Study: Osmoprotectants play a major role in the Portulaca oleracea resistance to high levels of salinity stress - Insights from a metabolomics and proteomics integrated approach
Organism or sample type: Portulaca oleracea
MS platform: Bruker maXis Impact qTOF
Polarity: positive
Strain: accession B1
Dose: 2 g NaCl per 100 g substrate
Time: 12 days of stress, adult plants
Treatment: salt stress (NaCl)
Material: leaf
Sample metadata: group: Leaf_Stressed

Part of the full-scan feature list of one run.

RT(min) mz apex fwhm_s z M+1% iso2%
16.93 955.187 8.0e2 18 - - -
16.94 299.257 1.0e3 4 - - -
16.94 881.748 8.5e2 12 - - -
16.94 913.668 8.0e2 5 - - -
16.95 805.711 1.0e3 6 - - -
16.95 297.244 8.9e2 27 - - -
16.96 831.685 1.1e3 47 1 65 -
16.97 687.649 1.6e3 13 - - -
16.97 762.714 1.2e3 12 - - -
16.97 800.750 9.2e2 10 - - -
16.97 801.753 9.0e2 6 - - -
16.97 783.645 8.3e2 4 - - -
16.97 587.362 8.0e2 5 - - -
16.97 739.540 9.2e2 11 - - -
16.97 797.916 8.8e2 4 - - -
16.99 424.896 1.0e3 5 - - -
16.99 505.855 8.8e2 15 - - -
16.99 855.957 8.6e2 6 - - -
17.00 836.274 8.8e2 9 3 81 -
17.00 763.717 8.1e2 8 - - -
17.01 836.772 1.9e3 31 - - -
17.02 304.897 1.2e3 56 - - -
17.02 344.229 1.1e3 2 - - -
17.02 797.581 9.9e2 8 - - -
17.02 858.705 8.4e2 14 - - -
17.02 1042.250 9.4e2 13 - - -
17.02 810.080 8.7e2 4 - - -
17.03 339.346 1.3e3 29 - - -
17.03 751.535 8.3e2 5 - - -
17.04 857.702 1.1e3 42 - - -
17.04 808.742 8.5e2 9 - - -
17.05 778.233 1.2e3 7 - - -
17.05 306.895 1.1e3 6 - - -
17.06 954.685 9.0e2 35 - - -
17.06 784.792 8.2e2 8 - - -
17.07 758.888 8.0e2 21 - - -
17.07 300.896 9.6e2 40 - - -
17.08 1013.229 9.0e2 5 - - -
17.08 896.644 8.9e2 20 - - -
17.08 780.557 8.8e2 3 - - -
17.09 926.167 9.5e2 3 - - -
17.09 871.575 9.3e2 29 - - -
17.09 441.298 8.3e2 12 - - -
17.10 950.836 9.9e2 11 1 86 -
17.12 482.407 1.0e3 12 - - -
17.14 867.624 9.3e2 2 - - -
17.14 587.359 8.7e2 7 - - -
17.14 881.751 8.7e2 7 - - -
17.16 722.517 8.4e2 15 - - -
17.17 843.685 8.8e2 11 - - -
17.17 797.582 8.5e2 8 - - -
17.17 877.798 8.2e2 10 - - -
17.17 489.808 1.6e3 5 - - -
17.17 836.275 9.8e2 6 - - -
17.18 531.853 9.0e2 4 - - -
17.19 923.739 2.0e3 16 - - -
17.20 664.467 1.0e3 12 - - -
17.22 837.775 1.6e3 34 - - -
17.23 955.187 9.0e2 16 - - -
17.23 661.815 8.5e2 4 - - -
17.23 897.143 8.0e2 10 - - -
17.24 339.343 1.1e3 4 - - -
17.24 700.844 9.8e2 7 - - -
17.24 299.260 8.6e2 5 - - -
17.25 356.910 9.5e2 5 - - -
17.26 903.814 1.0e3 12 - - -
17.27 810.082 1.0e3 8 - - -
17.27 924.740 9.4e2 11 - - -
17.28 867.620 1.1e3 11 - - -
17.30 587.361 8.3e2 6 - - -
17.31 681.495 1.0e3 9 - - -
17.31 797.248 8.9e2 4 - - -
17.31 839.102 8.8e2 15 - - -
17.31 433.332 8.7e2 14 - - -
17.31 883.717 8.4e2 11 - - -
17.32 863.792 1.1e3 29 - - -
17.32 482.406 9.8e2 12 - - -
17.32 926.166 9.2e2 10 - - -
17.33 1013.229 8.3e2 10 - - -
17.34 721.627 1.1e3 11 - - -
17.34 438.380 8.7e2 11 - - -
17.35 700.697 1.2e3 13 - - -
17.35 367.114 1.2e3 63 - - -
17.36 719.601 2.1e3 20 - - -
17.36 862.788 1.5e3 22 - - -
17.37 750.735 1.1e3 13 1 65 -
17.37 834.758 8.1e2 15 - - -
17.37 701.697 1.2e3 4 - - -
17.37 379.014 9.7e2 2 - - -
17.37 705.648 9.2e2 10 - - -
17.37 731.614 9.0e2 7 - - -
17.38 758.888 9.2e2 10 - - -
17.39 491.839 8.8e2 19 - - -
17.39 778.234 8.2e2 6 - - -
17.41 720.192 9.0e2 13 - - -
17.42 703.630 1.3e3 25 - - -
17.42 1397.237 9.6e2 5 - - -
17.42 587.359 9.4e2 8 - - -
17.43 698.675 1.3e3 24 - - -
17.43 339.346 1.2e3 64 - - -
17.43 809.580 8.7e2 7 - - -
17.45 531.854 1.1e3 6 - - -
17.46 471.797 2.0e3 4 - - -
17.46 489.807 1.6e3 4 - - -
17.46 513.842 1.3e3 4 - - -
17.46 704.635 1.2e3 14 - - -
17.46 453.786 1.2e3 5 - - -
17.46 379.014 1.1e3 3 - - -
17.46 1521.975 8.6e2 6 - - -
17.46 896.716 8.2e2 6 - - -
17.47 710.685 1.2e3 12 1 55 -
17.47 935.886 1.2e3 24 - - -
17.47 826.779 1.1e3 13 - - -
17.47 868.123 9.2e2 3 - - -
17.47 739.871 8.3e2 5 - - -
17.47 715.641 8.2e2 3 - - -
17.48 934.882 1.2e3 23 - - -
17.48 896.644 9.6e2 5 2 69 -
17.48 925.663 9.1e2 12 - - -
17.49 700.843 1.0e3 7 - - -
17.50 1070.769 8.8e2 3 - - -
17.50 522.598 8.6e2 5 - - -
17.52 424.897 8.1e2 7 - - -
17.53 720.603 9.1e2 19 - - -
17.53 797.916 8.0e2 8 - - -
17.54 739.539 1.1e3 23 - - -
17.54 816.930 1.1e3 8 - - -
17.54 849.776 1.0e3 12 - - -
17.54 304.897 9.4e2 27 - - -
17.54 297.242 8.1e2 4 - - -
17.55 838.600 9.1e2 43 - - -
17.56 829.726 1.1e3 25 - - -
17.56 681.497 9.8e2 10 - - -
17.56 855.623 8.8e2 9 - - -
17.56 642.469 8.2e2 7 - - -
17.56 290.185 9.7e2 5 - - -
17.56 662.152 8.0e2 3 - - -
17.57 846.704 1.3e3 9 - - -
17.57 810.081 9.7e2 11 - - -
17.58 928.824 1.2e3 12 - - -
17.58 565.593 1.1e3 17 - - -
17.58 377.327 8.1e2 5 - - -
17.59 1010.913 8.3e2 9 - - -
17.59 441.299 8.1e2 19 - - -
17.60 931.775 1.0e3 13 - - -
17.61 566.596 8.7e2 4 - - -
17.61 845.702 1.8e3 14 - - -
17.61 947.747 1.6e3 11 1 75 -
17.61 817.262 9.3e2 7 - - -
17.61 582.621 8.4e2 8 - - -
17.61 778.569 8.0e2 7 - - -
17.62 868.124 1.2e3 36 - - -
17.62 830.730 9.4e2 17 - - -
17.62 1013.229 9.2e2 14 - - -
17.62 739.207 8.2e2 6 - - -
17.63 855.743 1.7e3 13 - - -
17.63 984.208 8.5e2 10 - - -
17.63 926.166 8.5e2 18 - - -
17.64 324.153 1.1e3 18 - - -
17.64 470.333 9.5e2 6 - - -
17.64 932.777 9.2e2 7 - - -
17.64 664.465 8.9e2 15 - - -
17.64 368.426 8.3e2 13 - - -
17.66 856.747 1.2e3 16 - - -
17.67 691.581 2.0e3 33 - - -
17.67 297.243 9.9e2 19 - - -
17.67 816.929 9.3e2 4 - - -
17.67 983.708 9.1e2 11 - - -
17.67 1004.857 8.2e2 7 - - -
17.69 675.607 1.8e3 26 - - -
17.69 482.406 9.0e2 11 - - -
17.69 839.102 8.8e2 3 - - -
17.69 913.664 8.8e2 3 - - -
17.71 1043.822 1.3e3 14 1 84 -
17.71 591.609 1.1e3 7 - - -
17.71 505.854 8.8e2 8 - - -
17.72 836.277 8.1e2 13 3 88 -
17.73 810.790 1.7e3 11 1 61 -
17.73 489.809 1.4e3 5 - - -
17.73 810.081 1.0e3 9 - - -
17.73 356.909 9.7e2 47 - - -
17.74 722.516 1.0e3 35 - - -
17.75 1027.845 1.2e3 11 1 70 -
17.75 751.537 8.6e2 9 - - -
17.76 378.900 8.1e2 12 - - -
17.76 433.334 9.8e2 21 - - -
17.76 700.510 9.3e2 18 3 112 -
17.76 715.638 9.2e2 4 - - -
17.76 642.803 8.9e2 4 - - -
17.77 811.675 1.5e3 8 1 56 -
17.77 395.367 1.2e3 16 - - -
17.77 393.298 1.2e3 95 - - -
17.77 795.702 1.1e3 12 - - -
17.78 690.621 1.2e3 16 - - -
17.78 815.748 1.1e3 9 - - -
17.78 926.163 9.9e2 4 - - -
17.78 778.234 9.8e2 35 - - -
17.78 780.558 9.1e2 20 - - -
17.78 438.381 8.5e2 4 - - -
17.78 344.229 8.1e2 13 - - -
17.79 790.745 1.2e3 14 - - -
17.80 301.142 1.3e3 12 - - -
17.80 711.550 1.2e3 21 - - -
17.80 712.554 1.1e3 9 - - -
17.80 681.164 8.1e2 4 - - -
17.81 831.722 1.2e3 12 - - -
17.81 796.738 1.1e3 3 - - -
17.81 839.103 1.1e3 8 - - -
17.81 883.765 1.0e3 14 - - -
17.81 306.893 9.2e2 4 - - -
17.81 822.755 9.0e2 13 - - -
17.81 491.839 8.6e2 18 - - -
17.82 816.748 8.7e2 7 - - -
17.83 1041.748 8.7e2 3 - - -
17.83 758.553 8.0e2 10 - - -
17.84 676.609 1.2e3 26 - - -
17.84 832.725 8.5e2 10 - - -
17.85 545.509 1.4e3 10 1 55 -
17.85 838.601 1.2e3 32 - - -
17.85 797.246 9.6e2 10 - - -
17.85 1071.271 8.3e2 5 - - -
17.86 899.737 1.8e3 15 - - -
17.86 670.651 1.1e3 43 - - -
17.86 715.639 1.0e3 25 - - -
17.86 399.391 9.1e2 11 - - -
17.86 955.186 1.1e3 8 - - -
17.86 671.659 9.8e2 7 - - -
17.86 1013.228 9.1e2 27 2 71 -
17.86 855.627 8.8e2 5 - - -
17.87 739.540 9.9e2 28 - - -
17.87 720.192 9.4e2 27 - - -
17.88 482.406 9.3e2 11 - - -
17.89 879.814 9.2e2 10 - - -
17.89 695.576 8.7e2 8 - - -
17.90 692.584 1.1e3 37 - - -
17.91 664.464 1.1e3 10 - - -
17.91 654.334 9.0e2 20 - - -
17.91 731.612 1.3e3 34 - - -
17.92 531.856 8.2e2 8 - - -
17.94 367.115 1.1e3 28 - - -
17.94 716.639 9.0e2 8 - - -
17.94 984.208 8.8e2 26 - - -
17.94 810.757 8.4e2 11 - - -
17.94 926.667 8.3e2 9 - - -
17.95 304.896 9.9e2 5 - - -
17.96 882.763 1.9e3 15 - - -
17.96 834.716 1.1e3 13 1 76 -
17.96 397.272 8.6e2 2 - - -
17.96 797.581 8.9e2 12 3 83 -
17.97 781.060 9.0e2 29 - - -
17.97 751.537 9.0e2 7 - - -
17.98 809.580 1.0e3 43 - - -
17.98 358.370 9.2e2 14 - - -
17.98 522.599 9.2e2 11 - - -
17.99 926.168 1.2e3 7 - - -
17.99 896.644 1.1e3 42 2 96 -
17.99 816.595 8.6e2 4 - - -
17.99 388.256 8.5e2 9 - - -
17.99 855.634 8.4e2 8 - - -
18.00 410.387 1.8e3 33 - - -
18.00 345.133 1.5e3 42 - - -
18.00 470.334 8.8e2 4 - - -
18.01 719.858 1.0e3 21 - - -
18.01 306.895 1.3e3 84 - - -
18.01 955.187 8.3e2 18 - - -
18.02 509.851 8.1e2 5 - - -
18.03 952.835 1.4e3 11 1 85 -
18.03 839.792 9.8e2 27 - - -
18.03 909.782 8.8e2 10 - - -
18.03 654.334 8.2e2 12 - - -
18.04 859.715 8.1e2 13 - - -
18.05 649.688 1.2e3 14 - - -
18.06 867.622 1.2e3 52 - - -
18.06 355.012 8.2e2 8 - - -
18.06 960.898 1.9e3 19 - - -
18.06 925.663 1.0e3 17 - - -
18.06 864.804 9.7e2 17 - - -
18.06 353.267 8.0e2 12 - - -
18.08 687.643 1.0e3 20 - - -
18.08 470.334 8.4e2 12 - - -
18.09 666.714 1.4e3 24 1 61 -
18.09 838.788 1.4e3 43 - - -
18.10 324.153 1.1e3 42 - - -
18.10 700.844 8.2e2 6 3 85 -
18.11 982.828 1.0e3 13 - - -
18.11 522.599 9.5e2 11 - - -
18.11 791.750 8.8e2 10 - - -
18.11 961.901 1.6e3 20 - - -
18.11 959.965 8.2e2 7 - - -
18.12 681.495 1.1e3 34 - - -
18.12 816.929 9.3e2 28 3 77 -
18.12 828.782 8.8e2 9 - - -
18.12 1012.728 8.8e2 10 - - -
18.12 468.390 8.8e2 15 - - -
18.12 433.332 8.4e2 17 - - -
18.13 549.408 1.2e3 19 - - -
18.14 354.285 9.1e2 4 - - -
18.15 986.913 1.1e3 16 - - -
18.15 441.299 1.1e3 25 - - -
18.15 700.513 1.0e3 3 - - -
18.16 759.221 1.4e3 8 - - -
18.16 304.896 1.2e3 11 - - -
18.16 704.636 1.7e3 18 - - -
18.16 664.465 9.8e2 18 - - -
18.16 967.825 8.5e2 2 - - -
18.17 790.747 1.2e3 12 - - -
18.17 361.029 9.3e2 11 - - -
18.17 751.538 9.0e2 5 2 87 -
18.17 300.931 8.7e2 7 - - -
18.18 430.245 1.2e3 28 - - -
18.18 981.824 1.1e3 31 - - -
18.18 378.901 9.8e2 23 - - -
18.18 505.855 8.4e2 8 - - -
18.18 780.557 8.4e2 14 - - -
18.20 987.915 8.2e2 9 - - -
18.21 810.082 9.4e2 18 - - -
18.21 797.583 8.0e2 3 - - -
18.21 654.334 1.0e3 8 - - -
18.21 881.763 8.4e2 6 - - -
18.23 446.889 8.0e2 8 - - -
18.24 695.576 8.9e2 3 - - -
18.25 290.184 8.1e2 7 - - -
18.25 430.913 8.0e2 9 - - -
18.26 705.639 1.2e3 22 - - -
18.26 709.591 1.2e3 15 - - -
18.27 587.359 1.2e3 33 - - -
18.27 368.427 9.7e2 4 - - -
18.27 436.870 9.0e2 13 - - -
18.28 726.568 1.4e3 14 1 58 -
18.31 929.838 1.8e3 18 - - -
18.31 395.368 1.0e3 14 - - -
18.33 453.786 2.1e3 3 - - -
18.33 350.983 1.3e3 3 - - -
18.33 469.801 1.0e3 4 - - -
18.33 322.950 9.0e2 3 - - -
18.33 471.870 8.7e2 3 - - -
18.34 379.015 2.2e3 4 - - -
18.34 336.967 1.5e3 3 - - -
18.34 485.813 1.2e3 5 - - -
18.34 337.975 9.8e2 3 - - -
18.35 928.836 1.7e3 15 - - -
18.35 971.777 8.3e2 13 - - -
18.36 950.768 1.1e3 12 - - -
18.36 430.245 9.3e2 18 - - -
18.38 711.549 1.7e3 28 - - -
18.38 297.879 1.3e3 11 - - -
18.39 623.032 8.5e2 17 - - -
18.40 949.764 1.4e3 16 - - -
18.41 294.880 8.6e2 10 - - -
18.45 712.552 9.5e2 25 - - -
18.46 300.896 1.5e3 59 - - -
18.47 388.256 9.4e2 12 - - -
18.51 304.898 9.4e2 7 - - -
18.52 368.883 9.6e2 15 - - -
18.56 426.805 8.2e2 4 - - -
18.56 473.830 1.0e3 11 - - -
18.57 322.827 1.2e3 20 - - -
18.60 306.853 1.8e3 23 - - -
18.60 297.879 8.4e2 16 - - -
18.61 404.823 1.1e3 22 - - -
18.61 453.786 8.5e2 12 - - -
18.62 506.854 9.0e2 8 - - -
18.66 316.869 8.4e2 8 - - -
18.69 388.256 1.0e3 12 - - -
18.71 294.880 8.6e2 13 - - -
18.72 356.910 9.2e2 3 - - -
18.76 495.834 1.0e3 53 - - -
18.78 371.231 8.2e2 6 - - -
18.81 322.827 8.0e2 5 - - -
18.83 345.134 8.8e2 6 - - -
18.87 430.855 8.3e2 5 - - -
18.90 294.878 9.3e2 10 - - -
18.92 923.015 9.3e2 22 - - -
18.96 372.321 8.0e2 10 - - -
18.97 350.892 9.0e2 6 - - -
18.98 294.882 9.8e2 4 - - -
18.99 477.824 9.4e2 5 - - -
19.00 322.916 1.2e3 8 - - -
19.00 453.786 1.1e3 19 - - -
19.00 316.871 8.2e2 11 - - -
19.04 482.406 1.1e3 8 - - -
19.04 964.812 8.5e2 4 - - -
19.05 294.880 1.2e3 21 - - -
19.05 345.135 1.0e3 14 - - -
19.06 490.863 8.1e2 3 - - -
19.07 322.916 1.1e3 2 - - -
19.10 419.317 1.1e3 7 - - -
19.10 424.897 1.1e3 17 - - -
19.12 492.840 8.8e2 7 - - -
19.13 468.391 8.0e2 15 - - -
19.14 381.300 1.1e3 17 - - -
19.15 490.862 8.0e2 4 - - -
19.15 586.362 1.2e3 9 - - -
19.15 923.013 1.0e3 8 - - -
19.15 441.299 8.4e2 7 - - -
19.16 964.813 9.1e2 17 - - -
19.18 372.321 8.0e2 9 - - -
19.22 424.899 1.1e3 5 - - -
19.22 306.142 1.0e3 9 - - -
19.23 388.255 1.3e3 37 - - -
